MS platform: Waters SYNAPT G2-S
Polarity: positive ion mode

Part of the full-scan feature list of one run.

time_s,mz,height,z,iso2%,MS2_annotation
83,153.066,9.3e4,1,-,
83,343.062,7.5e4,-,-,
83,276.143,5.5e4,1,-,
83,120.081,5.4e4,-,-,C8H10N+
83,151.061,4.7e4,-,-,C6H7N4O+
83,136.039,1.5e4,-,-,
83,185.092,9.1e3,-,-,
83,167.031,7.8e3,-,-,
83,103.054,7.5e3,-,-,
83,365.044,5.7e3,-,-,
83,359.036,5.6e3,-,-,
88,229.155,2.9e5,1,-,
88,154.050,4.4e4,-,-,
88,407.114,3.1e4,-,-,
88,256.117,8.3e3,-,-,
88,311.073,6.1e3,-,-,
88,145.050,5.2e3,-,-,
91,203.081,3.1e4,1,-,
91,257.113,3.0e4,1,-,C11H17N2O5+
91,239.100,2.6e4,1,-,
91,221.091,1.9e4,-,-,C11H13N2O3+
91,182.067,1.9e4,-,-,
91,232.064,1.7e4,-,-,
91,175.087,1.6e4,-,-,
91,166.049,1.3e4,-,-,
91,130.065,1.1e4,-,-,
91,184.060,8.2e3,-,-,
91,152.107,7.7e3,-,-,
91,260.149,7.7e3,-,-,
91,158.060,7.1e3,-,-,
91,212.103,6.0e3,-,-,
95,121.065,8.4e3,-,-,
95,139.050,7.1e3,-,-,
95,155.081,6.6e3,-,-,
95,289.089,6.4e3,-,-,
95,185.042,6.2e3,-,-,
95,201.073,5.5e3,-,-,
100,227.102,1.3e5,-,-,
100,249.084,1.3e5,-,-,
100,262.165,4.2e4,-,-,
100,150.091,3.9e4,-,-,
100,116.071,3.6e4,-,-,
100,124.050,2.1e4,-,-,
100,209.092,2.0e4,-,-,
100,339.068,1.7e4,-,-,
100,155.056,1.6e4,-,-,
100,475.177,1.2e4,-,-,
100,204.102,5.6e3,-,-,
103,167.056,4.3e5,-,-,
103,367.148,5.7e4,-,-,C17H23N2O7+
103,275.109,5.3e4,-,-,
103,337.088,3.4e4,1,-,
103,130.050,2.6e4,-,-,
103,231.084,2.4e4,-,-,
103,223.105,1.9e4,-,-,
103,288.143,1.7e4,-,-,
103,110.035,1.7e4,-,-,
103,171.087,1.5e4,-,-,
103,264.086,7.1e3,-,-,
103,169.097,6.6e3,-,-,
103,107.049,6.1e3,-,-,
103,152.032,5.6e3,-,-,
103,161.071,5.2e3,-,-,
108,327.068,2.7e5,1,-,
108,120.081,2.4e5,-,-,
108,129.055,5.9e4,-,-,
108,181.097,4.9e4,1,-,
108,302.159,4.7e4,-,-,
108,166.086,3.1e4,-,-,
108,284.110,2.9e4,-,-,
108,103.054,2.6e4,-,-,
108,163.087,2.3e4,-,-,
108,180.102,2.0e4,-,-,
108,184.097,1.8e4,-,-,
108,256.117,1.8e4,-,-,
108,165.066,1.5e4,-,-,
108,245.098,1.5e4,-,-,
108,325.053,1.3e4,-,-,
108,127.039,1.3e4,-,-,
108,198.112,1.1e4,-,-,
108,154.050,8.2e3,-,-,
108,204.086,7.5e3,-,-,
108,204.066,7.1e3,-,-,
108,164.071,7.1e3,-,-,
108,138.091,6.2e3,-,-,
108,166.071,5.7e3,-,-,
108,230.101,5.4e3,-,-,
112,180.088,7.2e5,-,-,C7H10N5O+
112,181.072,3.0e5,1,3,
112,132.044,6.2e4,-,-,
112,148.112,2.4e4,-,-,
112,279.133,2.3e4,-,-,
112,346.221,1.8e4,-,-,
112,170.080,1.6e4,-,-,
112,178.086,1.4e4,-,-,
112,310.128,1.2e4,-,-,
112,255.084,9.7e3,-,-,
112,208.097,9.4e3,-,-,
112,237.123,9.3e3,-,-,
112,164.107,8.8e3,-,-,
112,425.103,8.4e3,-,-,
112,226.107,8.1e3,-,-,
112,269.111,7.7e3,-,-,
112,212.091,7.6e3,-,-,
112,269.149,7.5e3,-,-,
112,254.102,7.1e3,-,-,
112,222.076,6.2e3,-,-,
112,274.164,5.8e3,-,-,
112,125.071,5.6e3,-,-,
112,253.117,5.5e3,-,-,
112,390.138,5.3e3,-,-,
112,215.139,5.1e3,-,-,
117,207.111,1.6e5,-,-,
117,126.092,1.3e5,-,-,
117,121.029,1.1e5,-,-,
117,151.038,9.9e4,-,-,
117,247.129,9.1e4,-,-,
117,197.067,7.7e4,-,-,
117,201.123,4.9e4,-,-,
117,360.201,4.3e4,-,-,
117,132.102,3.9e4,-,-,
117,213.123,2.9e4,-,-,
117,255.134,2.4e4,-,-,
117,197.092,2.2e4,-,-,
117,277.116,1.4e4,-,-,
117,229.118,1.1e4,-,-,
117,195.112,1.1e4,-,-,
117,224.128,1.0e4,-,-,
117,178.050,9.3e3,-,-,
117,139.039,8.9e3,-,-,
117,369.080,8.4e3,-,-,
117,174.091,7.5e3,-,-,
117,177.102,7.4e3,-,-,
117,183.113,7.0e3,-,-,
117,140.046,6.4e3,-,-,
117,222.113,6.1e3,-,-,
117,308.152,5.4e3,-,-,
117,251.090,5.4e3,-,-,
120,290.159,2.2e5,-,-,
120,188.071,1.3e5,1,-,
120,162.055,8.0e4,1,-,
120,259.115,7.7e4,-,-,
120,146.060,6.7e4,-,-,
120,196.096,4.8e4,-,-,
120,136.062,3.4e4,-,-,
120,385.146,2.9e4,1,-,
120,235.108,2.8e4,-,-,
120,302.195,2.4e4,-,-,
120,134.060,2.4e4,-,-,
120,281.149,2.1e4,-,-,
120,176.070,1.9e4,-,-,
120,153.055,1.8e4,-,-,
120,205.097,1.8e4,-,-,
120,160.076,1.6e4,-,-,
120,190.086,1.5e4,-,-,
120,333.114,1.4e4,-,-,
120,399.125,1.2e4,1,-,
120,227.139,1.2e4,-,-,
120,326.159,1.1e4,-,-,
120,170.060,9.5e3,-,-,
120,211.108,8.6e3,-,-,
120,195.065,8.6e3,-,-,
120,249.122,7.5e3,-,-,
120,125.060,7.2e3,-,-,
120,132.081,7.2e3,-,-,
120,381.078,6.8e3,-,-,
120,163.039,6.8e3,-,-,
120,409.110,6.6e3,-,-,
120,238.107,6.3e3,-,-,
120,142.065,5.8e3,-,-,
124,403.156,7.4e4,-,-,
124,193.049,3.5e4,-,-,
124,319.136,3.4e4,-,-,
124,209.128,2.8e4,-,-,
124,227.125,2.4e4,-,-,
124,261.123,2.0e4,-,-,
124,169.133,1.8e4,-,-,
124,251.139,1.4e4,-,-,
124,134.096,1.2e4,-,-,
124,289.124,8.4e3,-,-,
124,194.081,8.2e3,-,-,
124,223.143,8.2e3,-,-,
124,210.112,7.0e3,-,-,
124,295.165,7.0e3,-,-,
124,236.128,6.5e3,-,-,
124,252.086,6.5e3,-,-,
124,317.118,6.5e3,-,-,
124,133.102,6.3e3,-,-,
129,147.044,1.1e5,-,-,C9H7O2+
129,197.128,3.7e4,-,-,
129,387.161,2.4e4,1,-,
129,209.080,2.0e4,-,-,
129,241.105,1.5e4,-,-,
129,143.072,1.4e4,-,-,
129,402.141,8.8e3,-,-,
129,423.126,8.2e3,-,-,
129,154.086,8.2e3,-,-,
129,165.054,8.0e3,-,-,
129,239.090,7.3e3,-,-,
132,407.094,1.2e5,-,-,
